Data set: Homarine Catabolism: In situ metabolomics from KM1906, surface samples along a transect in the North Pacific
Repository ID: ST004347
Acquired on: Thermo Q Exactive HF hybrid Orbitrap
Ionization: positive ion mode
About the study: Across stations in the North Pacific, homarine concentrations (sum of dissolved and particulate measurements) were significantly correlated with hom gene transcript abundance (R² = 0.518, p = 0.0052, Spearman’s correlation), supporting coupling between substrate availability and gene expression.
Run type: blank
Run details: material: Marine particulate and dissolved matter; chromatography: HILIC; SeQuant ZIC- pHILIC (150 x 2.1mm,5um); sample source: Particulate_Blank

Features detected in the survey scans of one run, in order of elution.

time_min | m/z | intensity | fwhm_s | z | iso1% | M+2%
8.18 | 184.181 | 4.6e4 | 52 | - | - | -
8.18 | 93.045 | 3.4e4 | 37 | - | - | -
8.20 | 372.062 | 5.1e4 | 15 | - | - | -
8.20 | 95.050 | 5.0e4 | 21 | - | - | -
8.20 | 417.120 | 4.3e4 | 12 | - | - | -
8.20 | 200.059 | 3.5e4 | 17 | - | - | -
8.20 | 332.186 | 3.1e4 | 24 | - | - | -
8.20 | 236.074 | 2.8e4 | 14 | - | - | -
8.21 | 121.040 | 2.9e4 | 41 | - | - | -
8.21 | 444.380 | 2.6e4 | 19 | - | - | -
8.21 | 178.108 | 2.5e4 | 12 | - | - | -
8.23 | 209.154 | 2.9e4 | 106 | - | - | -
8.24 | 278.995 | 8.5e4 | 44 | - | - | -
8.24 | 239.148 | 2.6e4 | 7 | - | - | -
8.24 | 148.039 | 2.4e4 | 14 | - | - | -
8.26 | 275.091 | 1.0e5 | 41 | - | - | -
8.26 | 318.112 | 1.0e5 | 54 | - | - | -
8.26 | 167.154 | 8.8e4 | 105 | - | - | -
8.26 | 259.008 | 7.8e4 | 39 | - | - | -
8.26 | 87.056 | 4.3e4 | 12 | - | - | -
8.26 | 158.165 | 3.4e4 | 85 | - | - | -
8.26 | 314.998 | 3.2e4 | 27 | - | - | -
8.26 | 112.095 | 3.1e4 | 68 | - | - | -
8.26 | 245.194 | 3.0e4 | 66 | - | - | -
8.26 | 89.035 | 2.8e4 | 23 | - | - | -
8.26 | 366.373 | 2.8e4 | 41 | - | - | -
8.26 | 338.056 | 2.6e4 | 23 | - | - | -
8.26 | 334.311 | 2.5e4 | 17 | - | - | -
8.27 | 73.077 | 8.8e4 | 39 | - | - | -
8.27 | 91.030 | 8.1e4 | 10 | - | - | -
8.27 | 163.033 | 5.0e4 | 50 | - | - | -
8.27 | 210.197 | 4.7e4 | 62 | - | - | -
8.27 | 144.077 | 3.8e4 | 57 | - | - | -
8.27 | 89.060 | 3.7e4 | 75 | - | - | -
8.27 | 120.973 | 3.6e4 | 36 | - | - | -
8.27 | 89.080 | 3.2e4 | 28 | - | - | -
8.27 | 109.076 | 2.8e4 | 61 | - | - | -
8.27 | 241.019 | 2.8e4 | 15 | - | - | -
8.27 | 221.024 | 2.5e4 | 36 | - | - | -
8.29 | 226.108 | 2.8e4 | 52 | - | - | -
8.30 | 199.042 | 8.9e4 | 56 | - | - | -
8.30 | 276.128 | 7.5e4 | 14 | - | - | -
8.30 | 144.138 | 3.4e4 | 219 | - | - | -
8.30 | 294.952 | 2.9e4 | 16 | - | - | -
8.30 | 201.039 | 2.7e4 | 75 | - | - | -
8.30 | 110.061 | 2.4e4 | 7 | - | - | -
8.32 | 354.337 | 5.3e4 | 6 | - | - | -
8.32 | 107.086 | 3.1e4 | 36 | - | - | -
8.32 | 223.987 | 2.6e4 | 15 | - | - | -
8.33 | 199.127 | 8.4e4 | 4 | - | - | -
8.33 | 123.007 | 3.7e4 | 33 | - | - | -
8.33 | 200.042 | 2.7e4 | 8 | - | - | -
8.33 | 167.107 | 2.5e4 | 28 | - | - | -
8.33 | 198.113 | 2.4e4 | 15 | - | - | -
8.33 | 128.071 | 2.4e4 | 20 | - | - | -
8.35 | 213.094 | 2.5e4 | 31 | - | - | -
8.36 | 140.004 | 7.0e4 | 45 | - | - | -
8.36 | 90.056 | 2.5e4 | 18 | - | - | -
8.38 | 124.038 | 7.1e4 | 29 | - | - | -
8.38 | 185.173 | 2.7e4 | 16 | - | - | -
8.38 | 244.264 | 2.6e4 | 19 | - | - | -
8.39 | 193.010 | 1.0e5 | 17 | - | - | -
8.39 | 213.107 | 1.0e5 | 16 | - | - | -
8.39 | 152.057 | 1.0e5 | 20 | - | - | -
8.39 | 269.011 | 6.1e4 | 38 | - | - | -
8.39 | 228.143 | 5.0e4 | 17 | - | - | -
8.39 | 270.148 | 3.3e4 | 28 | - | - | -
8.39 | 259.951 | 3.2e4 | 32 | - | - | -
8.39 | 211.097 | 2.7e4 | 10 | - | - | -
8.41 | 218.063 | 8.1e4 | 14 | - | - | -
8.41 | 112.051 | 3.8e4 | 5 | - | - | -
8.41 | 310.045 | 3.4e4 | 31 | - | - | -
8.41 | 96.958 | 3.1e4 | 52 | - | - | -
8.41 | 186.060 | 3.1e4 | 15 | - | - | -
8.41 | 317.941 | 2.8e4 | 5 | - | - | -
8.42 | 170.065 | 4.0e4 | 19 | - | - | -
8.42 | 106.053 | 3.5e4 | 15 | - | - | -
8.44 | 259.077 | 7.8e4 | 15 | - | - | -
8.44 | 216.107 | 6.0e4 | 14 | - | - | -
8.44 | 79.125 | 5.1e4 | 19 | - | - | -
8.44 | 101.108 | 4.4e4 | 49 | - | - | -
8.44 | 196.081 | 4.3e4 | 16 | - | - | -
8.44 | 195.088 | 4.1e4 | 69 | - | - | -
8.44 | 202.144 | 2.8e4 | 56 | - | - | -
8.46 | 137.984 | 3.3e4 | 18 | - | - | -
8.46 | 237.987 | 3.1e4 | 36 | - | - | -
8.46 | 98.995 | 2.9e4 | 17 | - | - | -
8.46 | 101.985 | 2.9e4 | 28 | - | - | -
8.46 | 148.097 | 2.5e4 | 8 | - | - | -
8.47 | 155.982 | 9.7e4 | 50 | - | - | -
8.47 | 309.101 | 6.2e4 | 12 | - | - | -
8.47 | 230.159 | 4.2e4 | 20 | - | - | -
8.47 | 176.039 | 3.5e4 | 18 | - | - | -
8.49 | 113.033 | 6.7e4 | 17 | - | - | -
8.49 | 156.038 | 5.8e4 | 19 | - | - | -
8.49 | 239.022 | 4.6e4 | 45 | - | - | -
8.49 | 226.022 | 3.6e4 | 45 | - | - | -
8.49 | 115.557 | 3.1e4 | 16 | - | - | -
8.49 | 115.060 | 2.9e4 | 9 | - | - | -
8.49 | 198.128 | 2.6e4 | 16 | - | - | -
8.50 | 313.000 | 9.8e4 | 50 | - | - | -
8.50 | 227.018 | 3.8e4 | 34 | - | - | -
8.50 | 376.117 | 3.8e4 | 16 | - | - | -
8.52 | 60.058 | 8.2e4 | 61 | - | - | -
8.52 | 165.064 | 4.5e4 | 44 | - | - | -
8.52 | 95.050 | 4.2e4 | 12 | - | - | -
8.52 | 227.516 | 3.6e4 | 28 | - | - | -
8.53 | 396.395 | 3.5e4 | 27 | - | - | -
8.53 | 125.082 | 2.9e4 | 13 | - | - | -
8.53 | 199.006 | 2.7e4 | 24 | - | - | -
8.53 | 98.091 | 2.4e4 | 14 | - | - | -
8.56 | 398.994 | 3.1e4 | 13 | - | - | -
8.56 | 242.223 | 2.9e4 | 61 | - | - | -
8.58 | 129.102 | 5.2e4 | 40 | - | - | -
8.58 | 199.181 | 3.3e4 | 31 | - | - | -
8.58 | 83.536 | 3.2e4 | 26 | - | - | -
8.58 | 127.087 | 2.6e4 | 35 | - | - | -
8.59 | 236.149 | 8.9e4 | 18 | - | - | -
8.59 | 150.027 | 5.8e4 | 58 | - | - | -
8.61 | 198.149 | 3.0e4 | 25 | - | - | -
8.61 | 154.086 | 2.4e4 | 27 | - | - | -
8.62 | 73.532 | 9.1e4 | 105 | - | - | -
8.62 | 191.111 | 8.0e4 | 86 | - | - | -
8.64 | 105.045 | 4.7e4 | 50 | - | - | -
8.64 | 228.232 | 3.6e4 | 92 | - | - | -
8.65 | 139.973 | 3.0e4 | 19 | - | - | -
8.68 | 117.114 | 2.9e4 | 20 | - | - | -
8.70 | 153.091 | 2.8e4 | 30 | - | - | -
8.73 | 91.543 | 3.6e4 | 50 | - | - | -
8.73 | 83.038 | 3.0e4 | 13 | - | - | -
8.76 | 232.941 | 2.4e4 | 5 | - | - | -
8.81 | 158.081 | 2.8e4 | 34 | - | - | -
8.81 | 126.066 | 2.8e4 | 56 | - | - | -
8.82 | 262.144 | 2.7e4 | 27 | - | - | -
8.84 | 99.532 | 3.7e4 | 48 | - | - | -
8.84 | 229.072 | 2.8e4 | 37 | - | - | -
8.84 | 199.998 | 2.5e4 | 12 | - | - | -
8.84 | 256.166 | 2.4e4 | 31 | - | - | -
8.85 | 117.991 | 4.3e4 | 32 | - | - | -
8.85 | 142.010 | 3.4e4 | 30 | - | - | -
8.85 | 160.018 | 3.3e4 | 32 | - | - | -
8.85 | 96.056 | 3.2e4 | 15 | - | - | -
8.85 | 100.040 | 3.1e4 | 147 | - | - | -
8.85 | 311.817 | 3.0e4 | 24 | - | - | -
8.87 | 256.264 | 8.8e4 | 93 | - | - | -
8.87 | 142.080 | 8.5e4 | 7 | - | - | -
8.87 | 200.962 | 7.4e4 | 29 | - | - | -
8.87 | 292.888 | 5.3e4 | 26 | - | - | -
8.87 | 80.949 | 4.7e4 | 37 | - | - | -
8.87 | 366.373 | 3.5e4 | 28 | - | - | -
8.87 | 185.034 | 3.4e4 | 13 | - | - | -
8.87 | 170.010 | 2.8e4 | 13 | - | - | -
8.87 | 206.140 | 2.6e4 | 30 | - | - | -
8.88 | 213.094 | 2.4e4 | 8 | - | - | -
8.90 | 716.026 | 3.0e4 | 14 | - | - | -
8.90 | 313.814 | 2.8e4 | 25 | - | - | -
8.91 | 174.995 | 5.2e4 | 24 | - | - | -
8.91 | 241.004 | 4.5e4 | 40 | - | - | -
8.91 | 125.096 | 2.6e4 | 42 | - | - | -
8.91 | 438.379 | 2.4e4 | 11 | - | - | -
8.93 | 117.955 | 6.1e4 | 18 | - | - | -
8.93 | 293.931 | 4.1e4 | 15 | - | - | -
8.93 | 393.051 | 3.6e4 | 9 | - | - | -
8.93 | 290.931 | 3.6e4 | 25 | - | - | -
8.93 | 314.147 | 3.3e4 | 102 | - | - | -
8.93 | 265.930 | 3.0e4 | 17 | - | - | -
8.93 | 193.134 | 2.8e4 | 13 | - | - | -
8.93 | 174.988 | 2.8e4 | 21 | - | - | -
8.93 | 230.175 | 2.7e4 | 83 | - | - | -
8.93 | 227.201 | 2.6e4 | 18 | - | - | -
8.93 | 193.159 | 2.4e4 | 22 | - | - | -
8.95 | 209.987 | 9.3e4 | 22 | - | - | -
8.95 | 720.020 | 3.0e4 | 19 | - | - | -
8.95 | 284.295 | 2.8e4 | 46 | - | - | -
8.96 | 719.059 | 9.0e4 | 12 | - | - | -
8.96 | 446.054 | 8.2e4 | 11 | - | - | -
8.96 | 287.932 | 8.1e4 | 22 | 1 | 31 | -
8.96 | 340.048 | 7.6e4 | 10 | - | - | -
8.96 | 99.980 | 6.6e4 | 31 | - | - | -
8.96 | 497.060 | 5.7e4 | 11 | - | - | -
8.96 | 185.031 | 5.3e4 | 13 | - | - | -
8.96 | 501.054 | 4.6e4 | 11 | - | - | -
8.96 | 707.076 | 4.4e4 | 11 | - | - | -
8.96 | 336.054 | 4.0e4 | 12 | - | - | -
8.96 | 177.044 | 3.8e4 | 11 | - | - | -
8.96 | 553.059 | 3.6e4 | 8 | - | - | -
8.96 | 183.984 | 3.3e4 | 14 | - | - | -
8.96 | 293.923 | 2.7e4 | 20 | - | - | -
8.98 | 338.050 | 8.8e4 | 11 | - | - | -
8.98 | 294.885 | 7.8e4 | 24 | - | - | -
8.98 | 499.057 | 6.7e4 | 10 | - | - | -
8.98 | 448.051 | 4.8e4 | 14 | - | - | -
8.98 | 226.108 | 3.9e4 | 32 | - | - | -
8.98 | 660.064 | 3.3e4 | 8 | - | - | -
8.98 | 277.953 | 3.2e4 | 23 | - | - | -
8.98 | 342.045 | 2.9e4 | 13 | - | - | -
8.98 | 391.054 | 2.8e4 | 8 | - | - | -
8.98 | 133.968 | 2.4e4 | 12 | - | - | -
8.99 | 156.978 | 6.1e4 | 23 | - | - | -
8.99 | 444.057 | 5.9e4 | 14 | - | - | -
